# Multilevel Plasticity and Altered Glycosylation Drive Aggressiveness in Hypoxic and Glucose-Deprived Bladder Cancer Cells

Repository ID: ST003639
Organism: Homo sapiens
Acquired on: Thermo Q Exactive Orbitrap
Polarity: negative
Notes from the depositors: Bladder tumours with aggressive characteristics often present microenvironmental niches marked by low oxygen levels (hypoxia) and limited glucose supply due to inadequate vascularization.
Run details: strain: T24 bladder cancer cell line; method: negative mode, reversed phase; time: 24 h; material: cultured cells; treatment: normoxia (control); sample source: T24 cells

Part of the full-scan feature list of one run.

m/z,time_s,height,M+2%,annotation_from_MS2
241.9610,49,9.7e5,-,
134.8643,49,9.1e5,-,
183.9628,49,9.0e5,-,
165.0400,49,9.0e5,-,
345.9463,49,8.1e5,-,
130.0502,49,8.0e5,-,
392.8027,49,7.7e5,-,
245.0437,49,7.6e5,-,
154.9277,51,2.0e7,-,
156.9248,51,6.4e6,-,
377.0869,51,4.6e6,32,
274.8881,51,3.6e6,-,
78.9579,51,2.9e6,-,
266.0056,51,2.5e6,-,
308.0997,51,2.3e6,-,
332.8469,51,2.0e6,-,
170.9018,51,1.6e6,-,
88.0393,51,1.4e6,-,
136.9170,51,1.4e6,-,
280.0364,51,1.4e6,-,
334.8439,51,1.3e6,-,
256.0600,51,1.3e6,-,
662.1045,51,1.0e6,-,
276.8849,51,1.0e6,-,
243.9667,51,1.0e6,-,
287.9877,51,9.8e5,-,
82.9708,51,9.6e5,-,
228.8612,51,8.2e5,-,
290.8619,51,8.1e5,-,
720.0634,51,8.0e5,-,
259.8090,51,7.8e5,-,
348.8208,51,7.6e5,-,
323.0296,52,1.5e7,-,
346.0569,52,1.3e7,-,
132.9455,52,7.3e6,-,
134.9426,52,2.6e6,-,
404.0158,52,1.8e6,-,
380.9886,52,1.1e6,-,
197.8079,53,1.4e8,47,
195.8110,53,1.1e8,1,
133.0135,53,2.9e7,-,
135.0304,53,1.5e7,-,C5H3N4O-
201.8020,53,1.5e7,8,
279.0398,53,1.2e7,32,
320.0633,53,9.0e6,-,C11H14NO10-
328.0595,53,7.5e6,-,
193.8156,53,6.8e6,-,
128.0345,53,5.4e6,-,
174.0405,53,5.3e6,-,
426.0370,53,4.5e6,-,
302.0528,53,3.9e6,-,
404.0550,53,3.6e6,-,
267.0743,53,3.5e6,-,
171.0075,53,2.8e6,-,
111.0191,53,2.4e6,-,
147.0292,53,2.2e6,-,
342.0453,53,2.1e6,-,
303.0506,53,1.9e6,-,
448.0190,53,1.8e6,-,
421.0069,53,1.3e6,-,
243.0628,53,1.3e6,-,
191.0196,53,1.2e6,-,
286.9260,53,9.8e5,-,
257.8119,53,9.5e5,-,
303.0844,53,9.2e5,-,
288.9231,53,8.8e5,-,
304.0798,53,8.5e5,-,
188.0564,53,8.5e5,-,
482.0114,53,8.2e5,-,
341.0403,53,8.1e5,-,
275.0894,53,7.6e5,-,
364.0366,53,7.5e5,-,
524.0146,53,7.4e5,-,
173.0047,53,7.4e5,-,
232.9028,54,7.9e5,-,
89.0233,55,1.9e7,-,
216.9286,55,6.6e6,-,
198.9178,55,2.4e6,-,
336.8885,55,2.0e6,-,
144.8691,55,1.0e6,-,
159.8447,55,8.9e5,-,
96.9593,57,6.3e6,-,
194.9466,57,6.1e6,-,
176.9357,57,4.8e6,-,
314.9064,57,2.3e6,-,
222.8426,57,1.2e6,62,
146.8661,57,9.9e5,-,
146.9824,57,9.9e5,-,
206.8699,57,9.1e5,-,
284.8434,57,9.0e5,-,
394.8473,57,8.9e5,-,
229.0123,57,7.3e5,-,
96.9686,58,4.5e7,-,
89.0234,58,2.4e7,-,
290.9687,58,2.0e6,-,
606.0767,58,1.5e6,-,
565.0497,58,1.1e6,-,C15H23N2O17P2-
160.8417,59,6.6e7,-,
162.8387,59,6.1e7,-,
216.9195,59,1.6e6,-,
87.0077,59,9.1e5,-,
154.9184,59,8.8e5,-,
96.9686,60,3.7e7,-,
96.9593,60,8.0e6,-,
115.0028,60,1.4e6,-,
213.8895,60,1.2e6,-,
117.0185,60,9.7e5,-,
215.8865,60,8.8e5,-,
186.8654,63,8.1e5,-,
119.9462,64,1.2e6,-,
255.8229,65,3.1e6,-,
257.8199,65,3.0e6,-,
259.8170,65,1.1e6,-,
154.8980,65,8.4e5,-,
102.9559,67,1.4e6,-,
164.9566,68,1.0e6,-,
205.8399,69,1.3e7,-,
207.8369,69,1.2e7,-,
209.8340,69,4.1e6,-,
177.8446,69,1.8e6,-,
179.8416,69,1.7e6,-,
161.8494,69,1.4e6,-,
163.8464,69,1.3e6,-,
125.8724,69,1.2e6,-,
203.8444,69,8.2e5,-,
159.8597,69,8.2e5,-,
187.8734,71,2.1e6,-,
189.8705,71,1.4e6,-,
157.8626,71,1.3e6,-,
217.8658,71,1.3e6,-,
168.9486,71,8.2e5,-,
127.8695,71,8.0e5,-,
215.8688,73,2.1e6,-,
174.9558,73,1.9e6,-,
122.8934,73,1.2e6,-,
178.9776,75,3.9e6,-,
207.9313,75,2.0e6,-,
170.8705,75,1.7e6,-,
197.9023,75,1.4e6,-,
180.8995,75,1.4e6,-,
126.8802,75,1.2e6,-,
136.9092,75,8.9e5,-,
128.8773,75,7.6e5,-,
306.0775,77,7.0e7,4,
135.0305,77,4.3e7,-,
128.0345,77,9.3e6,-,
346.0570,77,9.2e6,-,C10H13N5O7P-
362.0521,77,8.8e6,-,
323.0296,77,6.9e6,-,
111.0191,77,4.4e6,-,
90.0267,77,3.5e6,-,
171.0075,77,1.8e6,-,
320.0634,78,1.2e7,-,C11H14NO10-
302.0528,78,5.3e6,-,C11H12NO9-
328.0596,78,4.4e6,-,
178.9202,78,4.1e6,-,
213.8895,78,3.9e6,-,
347.0411,78,2.8e6,-,
214.8973,78,2.4e6,-,
215.8865,78,2.4e6,-,
146.9825,78,1.9e6,-,
216.8944,78,1.6e6,-,
342.0455,78,1.4e6,-,
180.9172,78,1.3e6,-,
188.9491,78,1.2e6,-,
157.0114,78,9.5e5,-,
148.0432,78,9.5e5,-,
208.9834,78,9.1e5,-,
188.0564,78,7.6e5,-,
162.8387,80,2.9e7,-,
176.9983,80,8.3e5,-,
218.9827,80,7.4e5,-,
303.0845,81,8.0e5,-,
115.0029,82,2.0e6,-,
197.8081,83,1.1e7,-,
195.8111,83,9.0e6,-,
205.8400,85,5.3e6,-,
207.8370,85,5.0e6,-,
209.8340,85,1.7e6,-,
187.8731,85,1.2e6,-,
215.8688,85,1.2e6,-,
189.8702,85,8.0e5,-,
217.8659,85,7.9e5,-,
130.0867,87,7.0e6,-,
276.0186,87,1.2e6,-,
265.9898,87,7.9e5,-,
267.0745,89,8.7e6,-,
117.0185,89,6.2e6,-,
282.0854,89,1.3e6,-,
303.0511,89,1.2e6,-,
130.0503,89,1.0e6,-,
197.9024,93,1.1e6,-,
283.0695,95,1.2e6,-,
180.8995,102,1.7e6,-,
170.8706,103,2.2e6,-,
261.0560,103,9.9e5,-,
164.0713,104,2.4e7,-,C9H11NO2 [M-H]-
310.0032,104,2.5e6,-,
172.8677,104,1.5e6,-,
232.0596,104,1.4e6,-,C9H11NO2 [M-H+HCOONa]-
294.0308,104,1.3e6,-,
128.8774,104,1.1e6,-,
299.9742,104,1.0e6,-,
115.0392,107,7.4e5,-,
218.1037,108,1.2e7,-,
196.8942,112,9.2e5,-,
207.9313,114,2.4e6,-,
203.0827,119,8.9e6,-,Tryptophan; C11H12N2O2 [M-H]-
198.0328,120,5.7e7,32,C9H9ClNO2-
178.9776,120,2.1e7,2,
150.9824,120,7.8e6,1,
343.9642,120,4.2e6,34,
327.9919,120,2.2e6,30,
206.9729,120,1.7e6,-,
266.0212,120,1.7e6,-,
333.9356,120,1.7e6,-,
350.9257,120,1.6e6,-,
335.9326,120,1.1e6,-,
332.0136,120,1.1e6,-,
286.0079,120,9.9e5,-,
360.9547,120,9.7e5,-,
352.9227,120,9.2e5,-,
181.0060,120,8.4e5,-,
342.9563,120,7.5e5,-,
304.0186,120,7.3e5,-,
145.0501,121,2.6e6,-,
181.0504,125,1.5e6,-,
149.0273,129,1.9e6,-,
190.0543,132,2.8e6,-,
172.0977,132,1.7e6,-,
239.9039,132,8.3e5,-,
159.0659,141,1.2e6,-,
165.0190,144,1.9e6,-,
178.0508,145,1.4e6,-,
129.0550,148,1.7e6,-,
186.1135,152,2.7e7,-,
256.9559,152,1.6e6,-,
286.0394,152,1.1e6,-,
209.0457,157,7.4e6,1,C10H9O5-
192.0666,158,1.7e6,-,
131.0707,162,1.0e6,-,
173.0817,163,5.4e6,-,
159.1023,166,1.7e6,-,
261.1353,173,1.3e6,-,C12H21O6-
307.1134,173,1.0e6,-,
171.0660,174,1.1e6,-,
353.0502,175,3.7e6,-,
165.0554,175,2.2e6,-,3-phenyllactic acid; C9H10O3 [M-H]-
204.0667,179,1.2e6,-,
157.0866,186,8.7e5,-,
187.0975,190,2.7e7,-,
287.0234,190,1.7e6,-,
271.0511,190,1.1e6,-,
209.0797,190,8.4e5,-,
226.0281,191,1.5e6,-,
240.0440,195,1.2e6,33,
329.1917,196,7.9e5,-,
228.9606,199,5.6e6,-,
214.1451,200,2.2e6,-,
145.0864,204,3.8e6,-,
121.0287,205,1.4e6,-,
195.9680,205,7.5e5,-,
358.2249,214,1.4e6,-,C18H32NO6-
182.9884,216,3.7e7,-,
112.9847,216,1.6e7,-,
228.9945,216,7.4e6,-,
245.9849,216,3.7e6,-,
132.9911,216,1.5e6,-,
366.9858,216,1.3e6,-,
296.9825,216,9.7e5,-,
201.1133,221,9.9e5,-,C10H17O4-
250.9084,222,1.1e6,-,
230.1402,224,2.1e6,-,
159.1023,224,1.9e6,-,
171.1024,224,1.1e6,-,
138.0190,226,1.4e6,-,
168.1027,226,1.1e6,-,
228.1610,231,2.7e6,-,
526.1673,233,8.4e5,-,
102.9479,237,1.3e6,-,
146.9381,239,7.0e6,-,
192.0487,243,1.2e6,-,
333.0927,244,1.2e6,-,
308.8650,247,1.7e6,-,
159.1022,251,8.5e5,-,
190.9284,252,7.9e6,-,
240.9114,252,3.2e6,-,
320.8874,252,3.0e6,-,
103.9193,254,1.3e6,-,
215.1291,255,1.4e6,-,
211.0978,256,1.0e6,-,
242.1767,263,2.5e7,1,
224.9091,263,6.0e6,-,
342.1021,263,1.0e6,-,
306.9386,263,7.5e5,-,
180.9187,264,1.1e6,-,
104.9271,265,7.8e5,-,
171.1024,267,2.4e6,-,
329.2345,271,3.1e6,-,
401.0892,273,9.7e5,-,
251.0966,294,3.3e6,4,
173.1181,298,1.1e6,-,
337.8778,299,7.6e5,-,
236.9797,305,1.0e6,-,
183.1025,305,7.8e5,-,
221.0822,306,1.8e6,-,
209.0855,306,1.6e6,-,
194.9053,310,7.9e5,-,
241.8995,314,6.2e6,-,
484.2697,315,1.4e7,4,
501.2602,315,1.1e6,-,
474.2410,315,1.0e6,-,
299.1986,320,2.1e6,-,
143.8646,326,1.6e6,-,
484.2694,327,7.5e7,4,
197.8899,327,6.0e6,-,
501.2600,327,5.0e6,5,
474.2409,327,4.4e6,31,
207.9188,327,3.0e6,-,
153.8995,327,2.4e6,-,
424.2486,327,2.2e6,-,
923.5422,327,2.2e6,-,
630.2009,327,2.0e6,7,
584.1949,327,1.8e6,-,
614.2282,327,1.8e6,7,
126.8802,327,1.7e6,-,
136.9092,327,1.3e6,-,
552.2575,327,1.3e6,-,C22H44NNaO11P-
180.9732,327,1.2e6,-,
163.9284,327,1.1e6,-,
230.9565,327,8.5e5,-,
155.8966,327,8.2e5,-,
199.8869,328,2.0e6,-,
152.9780,328,1.9e6,-,
191.8550,328,1.6e6,-,
123.9012,328,1.3e6,-,
187.8610,330,1.6e7,-,
189.8580,330,1.0e7,-,
141.8675,330,2.9e6,-,
185.8656,330,9.7e5,-,
170.8838,330,9.0e5,-,
223.9123,330,7.2e5,-,
270.2084,331,1.1e6,-,
239.0602,331,1.0e6,-,
355.0300,331,9.4e5,-,
294.9832,331,8.1e5,-,
214.8802,332,1.6e7,33,
168.8867,332,2.9e6,-,
212.8849,332,9.8e5,-,
195.9060,333,1.1e6,-,
240.9028,335,8.7e5,-,
189.9314,343,1.7e6,-,
293.1770,360,1.1e6,-,
174.9558,362,1.5e7,-,
158.9781,362,2.6e6,-,
145.9412,362,1.4e6,-,
146.9608,364,1.0e6,-,
304.9154,374,1.4e6,-,
164.9269,385,1.8e6,-,
239.1294,391,2.1e6,-,
512.3011,395,1.8e6,5,
327.2301,395,8.5e5,-,
459.2043,397,1.5e6,-,
287.0823,398,2.2e6,-,
303.0546,398,1.7e6,-,
157.1229,398,1.5e6,-,
194.0822,402,2.7e6,-,
538.3171,405,8.1e5,-,
242.0828,407,3.9e6,-,
450.2644,414,9.9e5,-,
538.3170,418,2.7e6,5,
132.8672,424,2.6e6,-,
191.9462,426,3.1e6,-,
162.8387,427,4.7e6,-,
564.3328,431,8.5e5,-,
281.2495,432,8.6e5,-,
174.9558,434,1.3e7,-,
210.8675,439,1.0e6,-,
524.2802,439,9.7e5,-,
476.2799,439,9.7e5,-,
141.8675,442,2.3e6,-,
500.2801,442,1.4e6,-,
564.3327,443,5.0e6,6,
301.0980,443,7.8e5,-,
171.1387,443,7.7e5,-,
313.0797,443,7.3e5,-,
183.8481,451,9.4e5,-,
162.8387,453,5.9e6,-,
540.3327,455,2.3e6,-,
277.1454,457,2.1e6,-,
132.8671,463,2.6e6,-,
452.2800,465,3.4e6,-,LPE 16:0; C21H44NO7P [M-H]-
162.8387,467,6.5e6,-,
134.8646,467,2.5e6,-,
170.8329,467,1.0e6,-,
208.9366,467,7.6e5,-,
160.8417,468,7.1e6,-,
136.8625,468,7.7e5,-,
540.3327,471,1.1e7,5,
557.3229,471,1.2e6,-,
